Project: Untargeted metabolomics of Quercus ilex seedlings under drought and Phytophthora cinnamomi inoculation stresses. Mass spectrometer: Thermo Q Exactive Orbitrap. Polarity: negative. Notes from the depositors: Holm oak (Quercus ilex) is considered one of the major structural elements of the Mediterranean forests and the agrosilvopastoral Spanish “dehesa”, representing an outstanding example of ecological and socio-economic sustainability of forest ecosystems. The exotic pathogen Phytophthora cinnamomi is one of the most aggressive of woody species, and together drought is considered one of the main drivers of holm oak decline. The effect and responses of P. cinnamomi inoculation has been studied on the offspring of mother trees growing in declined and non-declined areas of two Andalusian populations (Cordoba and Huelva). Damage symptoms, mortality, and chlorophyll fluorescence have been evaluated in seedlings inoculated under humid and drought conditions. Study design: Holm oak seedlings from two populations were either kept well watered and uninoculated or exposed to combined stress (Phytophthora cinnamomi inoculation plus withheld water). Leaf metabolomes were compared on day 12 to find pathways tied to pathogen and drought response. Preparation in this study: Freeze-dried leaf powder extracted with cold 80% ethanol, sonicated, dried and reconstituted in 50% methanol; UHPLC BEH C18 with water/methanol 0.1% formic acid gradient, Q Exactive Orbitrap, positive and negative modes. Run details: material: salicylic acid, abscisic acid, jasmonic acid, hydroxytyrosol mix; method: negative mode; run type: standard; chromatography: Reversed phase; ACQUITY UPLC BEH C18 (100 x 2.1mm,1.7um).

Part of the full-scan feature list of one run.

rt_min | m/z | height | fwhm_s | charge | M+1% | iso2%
13.10 | 462.8276 | 2.1e5 | 11 | - | - | -
13.10 | 392.8554 | 2.1e5 | 29 | - | - | -
13.10 | 146.9610 | 1.9e5 | 44 | - | - | -
13.10 | 442.8424 | 1.9e5 | 66 | - | - | -
13.10 | 175.9094 | 1.8e5 | 7 | - | - | -
13.10 | 330.8350 | 1.7e5 | 5 | - | - | -
13.10 | 225.8969 | 1.6e5 | 11 | - | - | -
13.10 | 252.9020 | 1.2e5 | 7 | - | - | -
13.12 | 190.8906 | 9.2e5 | 11 | - | - | -
13.12 | 136.8629 | 7.9e5 | 29 | - | - | -
13.12 | 178.9487 | 7.4e5 | 18 | - | - | -
13.12 | 180.9217 | 6.8e5 | 18 | - | - | -
13.12 | 336.8948 | 4.7e5 | 11 | - | - | -
13.12 | 332.8682 | 4.7e5 | 13 | - | - | -
13.12 | 128.9593 | 4.4e5 | 12 | - | - | -
13.12 | 330.8781 | 4.3e5 | 10 | - | - | -
13.12 | 212.8815 | 3.1e5 | 15 | - | - | -
13.12 | 508.8243 | 2.8e5 | 10 | - | - | -
13.12 | 414.8733 | 2.7e5 | 20 | - | - | -
13.12 | 476.8380 | 2.0e5 | 8 | - | - | -
13.12 | 542.7994 | 2.0e5 | 8 | - | - | -
13.12 | 472.8163 | 1.9e5 | 8 | - | - | -
13.12 | 434.8713 | 1.8e5 | 7 | - | - | -
13.12 | 650.7652 | 1.7e5 | 6 | - | - | -
13.12 | 582.7779 | 1.7e5 | 7 | - | - | -
13.12 | 442.8211 | 1.7e5 | 15 | - | - | -
13.12 | 504.7918 | 1.7e5 | 11 | - | - | -
13.12 | 598.8005 | 1.4e5 | 7 | - | - | -
13.13 | 188.8935 | 1.1e6 | 12 | - | - | -
13.13 | 334.8970 | 1.0e6 | 18 | - | - | -
13.13 | 146.9007 | 7.2e5 | 13 | - | - | -
13.13 | 179.0139 | 5.6e5 | 9 | - | - | -
13.13 | 470.8203 | 3.5e5 | 9 | - | - | -
13.13 | 468.8465 | 3.3e5 | 12 | - | - | -
13.13 | 456.8615 | 3.3e5 | 10 | - | - | -
13.13 | 172.9292 | 2.6e5 | 11 | - | - | -
13.13 | 148.8997 | 2.6e5 | 11 | - | - | -
13.13 | 466.8496 | 2.3e5 | 16 | - | - | -
13.13 | 332.1734 | 2.1e5 | 79 | - | - | -
13.13 | 410.8471 | 1.8e5 | 28 | - | - | -
13.13 | 540.8011 | 1.7e5 | 6 | - | - | -
13.13 | 187.9415 | 1.5e5 | 15 | - | - | -
13.13 | 150.8965 | 1.3e5 | 6 | - | - | -
13.14 | 156.9294 | 1.0e6 | 11 | - | - | -
13.14 | 144.9037 | 8.1e5 | 9 | - | - | -
13.14 | 240.9428 | 8.0e5 | 17 | - | - | -
13.14 | 210.8837 | 5.2e5 | 11 | - | - | -
13.14 | 400.8565 | 4.3e5 | 13 | - | - | -
13.14 | 338.8929 | 3.7e5 | 8 | - | - | -
13.14 | 140.8679 | 3.6e5 | 10 | - | - | -
13.14 | 184.8575 | 3.0e5 | 8 | - | - | -
13.14 | 388.8741 | 3.0e5 | 14 | - | - | -
13.14 | 408.8501 | 2.8e5 | 28 | - | - | -
13.14 | 100.9141 | 2.7e5 | 10 | - | - | -
13.14 | 362.8503 | 2.3e5 | 15 | - | - | -
13.14 | 538.8078 | 2.1e5 | 11 | - | - | -
13.14 | 260.8762 | 2.0e5 | 8 | - | - | -
13.14 | 308.9065 | 1.6e5 | 6 | - | - | -
13.14 | 440.8370 | 1.4e5 | 6 | - | - | -
13.16 | 178.8647 | 1.0e6 | 11 | - | - | -
13.16 | 268.9067 | 7.5e5 | 12 | - | - | -
13.16 | 340.8629 | 7.2e5 | 10 | - | - | -
13.16 | 322.8621 | 6.8e5 | 16 | - | - | -
13.16 | 420.8389 | 4.8e5 | 15 | - | - | -
13.16 | 342.8597 | 4.3e5 | 11 | - | - | -
13.16 | 402.8333 | 3.7e5 | 9 | - | - | -
13.16 | 320.8861 | 3.2e5 | 11 | - | - | -
13.16 | 102.9109 | 2.1e5 | 11 | - | - | -
13.16 | 294.8707 | 2.1e5 | 7 | - | - | -
13.16 | 300.8890 | 2.1e5 | 11 | - | - | -
13.16 | 102.9485 | 2.0e5 | 14 | - | - | -
13.16 | 394.8400 | 1.9e5 | 8 | - | - | -
13.16 | 218.9324 | 1.8e5 | 6 | - | - | -
13.16 | 362.8895 | 1.7e5 | 23 | - | - | -
13.16 | 348.9128 | 1.4e5 | 7 | - | - | -
13.16 | 315.8447 | 1.4e5 | 6 | - | - | -
13.16 | 480.8306 | 1.3e5 | 6 | - | - | -
13.17 | 328.8796 | 9.6e5 | 29 | - | - | -
13.17 | 110.9427 | 7.6e5 | 10 | - | - | -
13.17 | 270.9060 | 4.9e5 | 13 | - | - | -
13.17 | 254.8894 | 4.5e5 | 11 | - | - | -
13.17 | 182.8590 | 4.0e5 | 11 | - | - | -
13.17 | 456.8454 | 1.7e5 | 9 | - | - | -
13.17 | 536.7809 | 1.6e5 | 3 | - | - | -
13.17 | 534.8386 | 1.4e5 | 3 | - | - | -
13.17 | 101.9412 | 1.4e5 | 11 | - | - | -
13.18 | 300.8804 | 9.9e5 | 17 | - | - | -
13.18 | 98.9736 | 9.7e5 | 20 | - | - | -
13.18 | 272.8757 | 7.7e5 | 10 | - | - | -
13.18 | 328.9030 | 6.7e5 | 278 | - | - | -
13.18 | 158.9282 | 6.7e5 | 12 | - | - | -
13.18 | 208.8840 | 5.4e5 | 9 | - | - | -
13.18 | 160.8986 | 3.7e5 | 7 | - | - | -
13.18 | 114.9384 | 2.7e5 | 10 | - | - | -
13.18 | 276.8712 | 2.6e5 | 10 | - | - | -
13.18 | 322.8769 | 2.6e5 | 6 | - | - | -
13.18 | 164.9982 | 2.4e5 | 11 | - | - | -
13.18 | 310.8879 | 2.2e5 | 8 | - | - | -
13.18 | 248.9183 | 2.2e5 | 13 | - | - | -
13.18 | 101.9805 | 1.9e5 | 5 | - | - | -
13.18 | 370.8522 | 1.8e5 | 8 | - | - | -
13.18 | 476.7872 | 1.8e5 | 7 | - | - | -
13.18 | 162.8955 | 1.7e5 | 5 | - | - | -
13.18 | 242.8994 | 1.7e5 | 6 | - | - | -
13.18 | 326.8519 | 1.6e5 | 9 | - | - | -
13.18 | 468.7935 | 1.5e5 | 6 | - | - | -
13.20 | 264.9339 | 9.4e5 | 12 | - | - | -
13.20 | 206.8851 | 7.9e5 | 8 | - | - | -
13.20 | 398.8561 | 7.2e5 | 8 | - | - | -
13.20 | 318.8811 | 6.3e5 | 13 | - | - | -
13.20 | 252.8906 | 6.1e5 | 9 | - | - | -
13.20 | 274.8727 | 5.2e5 | 7 | - | - | -
13.20 | 190.9776 | 4.0e5 | 5 | - | - | -
13.20 | 204.9567 | 3.2e5 | 7 | - | - | -
13.20 | 280.9256 | 3.1e5 | 17 | - | - | -
13.20 | 324.8467 | 2.9e5 | 6 | - | - | -
13.20 | 450.8288 | 2.7e5 | 4 | - | - | -
13.20 | 248.9728 | 2.7e5 | 12 | - | - | -
13.20 | 198.9591 | 2.5e5 | 7 | - | - | -
13.20 | 404.8729 | 2.2e5 | 4 | - | - | -
13.20 | 380.8511 | 2.2e5 | 10 | - | - | -
13.20 | 293.1787 | 2.1e5 | 5 | - | - | -
13.20 | 240.8649 | 1.9e5 | 6 | - | - | -
13.20 | 454.8044 | 1.7e5 | 5 | - | - | -
13.20 | 230.9198 | 1.6e5 | 13 | - | - | -
13.21 | 115.9960 | 9.0e5 | 6 | - | - | -
13.21 | 113.0239 | 8.0e5 | 7 | - | - | -
13.21 | 302.8648 | 7.5e5 | 6 | - | - | -
13.21 | 266.9186 | 7.3e5 | 4 | - | - | -
13.21 | 265.1475 | 7.2e5 | 6 | - | - | -
13.21 | 260.8876 | 6.2e5 | 19 | - | - | -
13.21 | 103.9764 | 5.9e5 | 7 | - | - | -
13.21 | 339.1991 | 4.6e5 | 10 | - | - | -
13.21 | 304.8619 | 3.5e5 | 9 | - | - | -
13.21 | 404.8300 | 3.2e5 | 9 | - | - | -
13.21 | 320.8777 | 3.1e5 | 10 | - | - | -
13.21 | 262.8468 | 2.1e5 | 6 | - | - | -
13.21 | 306.8606 | 2.0e5 | 6 | - | - | -
13.22 | 112.4228 | 1.1e6 | 5 | - | - | -
13.22 | 241.9133 | 8.8e5 | 4 | - | - | -
13.22 | 396.8901 | 6.4e5 | 5 | - | - | -
13.22 | 194.8593 | 5.8e5 | 7 | - | - | -
13.22 | 258.8777 | 5.5e5 | 11 | - | - | -
13.22 | 204.9701 | 3.4e5 | 6 | - | - | -
13.24 | 252.8445 | 1.1e6 | 4 | - | - | -
13.24 | 367.9053 | 7.6e5 | 4 | - | - | -
13.24 | 324.8679 | 7.5e5 | 4 | - | - | -
13.24 | 326.8649 | 6.6e5 | 4 | - | - | -
13.24 | 421.9138 | 6.6e5 | 5 | - | - | -
13.24 | 292.9048 | 6.3e5 | 5 | - | - | -
13.24 | 353.9262 | 5.5e5 | 4 | - | - | -
13.24 | 113.5478 | 5.5e5 | 5 | - | - | -
13.24 | 91.4598 | 5.4e5 | 7 | - | - | -
13.24 | 196.8563 | 5.2e5 | 8 | - | - | -
13.24 | 308.9206 | 4.7e5 | 4 | - | - | -
13.24 | 232.8329 | 4.5e5 | 5 | - | - | -
13.24 | 328.9676 | 4.3e5 | 4 | - | - | -
13.24 | 238.8802 | 4.0e5 | 9 | - | - | -
13.24 | 255.0875 | 3.7e5 | 2 | - | - | -
13.24 | 328.8628 | 2.8e5 | 5 | - | - | -
13.24 | 80.9747 | 2.7e5 | 8 | - | - | -
13.24 | 306.8678 | 2.3e5 | 18 | - | - | -
13.25 | 169.8335 | 9.7e5 | 2 | - | - | -
13.25 | 126.9048 | 9.2e5 | 11 | - | - | -
13.25 | 271.8733 | 8.6e5 | 4 | - | - | -
13.25 | 104.9537 | 8.4e5 | 5 | - | - | -
13.25 | 94.9806 | 8.0e5 | 4 | - | - | -
13.25 | 243.9172 | 6.2e5 | 5 | - | - | -
13.25 | 213.9102 | 6.1e5 | 5 | - | - | -
13.25 | 188.8657 | 5.8e5 | 3 | - | - | -
13.25 | 95.9520 | 4.9e5 | 2 | - | - | -
13.25 | 172.9408 | 4.8e5 | 5 | - | - | -
13.25 | 222.9152 | 4.5e5 | 6 | - | - | -
13.25 | 350.8922 | 4.4e5 | 4 | - | - | -
13.25 | 298.9215 | 4.4e5 | 5 | - | - | -
13.25 | 259.9330 | 4.0e5 | 4 | - | - | -
13.25 | 218.8951 | 3.8e5 | 4 | - | - | -
13.25 | 234.8308 | 3.0e5 | 3 | - | - | -
13.25 | 268.8695 | 2.5e5 | 5 | - | - | -
13.25 | 292.8360 | 2.4e5 | 8 | - | - | -
13.25 | 91.4604 | 2.3e5 | 13 | - | - | -
13.26 | 79.9571 | 1.1e6 | 4 | - | - | -
13.26 | 119.9464 | 1.1e6 | 4 | - | - | -
13.26 | 126.9527 | 1.0e6 | 5 | - | - | -
13.26 | 208.9522 | 9.7e5 | 4 | - | - | -
13.26 | 112.4175 | 9.2e5 | 5 | - | - | -
13.26 | 175.9809 | 9.0e5 | 3 | - | - | -
13.26 | 347.8921 | 8.5e5 | 3 | - | - | -
13.26 | 154.8982 | 8.5e5 | 3 | - | - | -
13.26 | 156.8951 | 8.4e5 | 4 | - | - | -
13.26 | 108.9964 | 8.0e5 | 5 | - | - | -
13.26 | 123.0119 | 7.9e5 | 5 | - | - | -
13.26 | 113.5707 | 7.4e5 | 5 | - | - | -
13.26 | 330.9207 | 6.7e5 | 4 | - | - | -
13.26 | 284.8856 | 6.1e5 | 6 | - | - | -
13.26 | 180.8992 | 6.1e5 | 5 | - | - | -
13.26 | 112.4044 | 6.1e5 | 5 | - | - | -
13.26 | 230.8358 | 5.3e5 | 4 | - | - | -
13.26 | 211.9177 | 5.0e5 | 14 | - | - | -
13.26 | 159.9648 | 4.7e5 | 4 | - | - | -
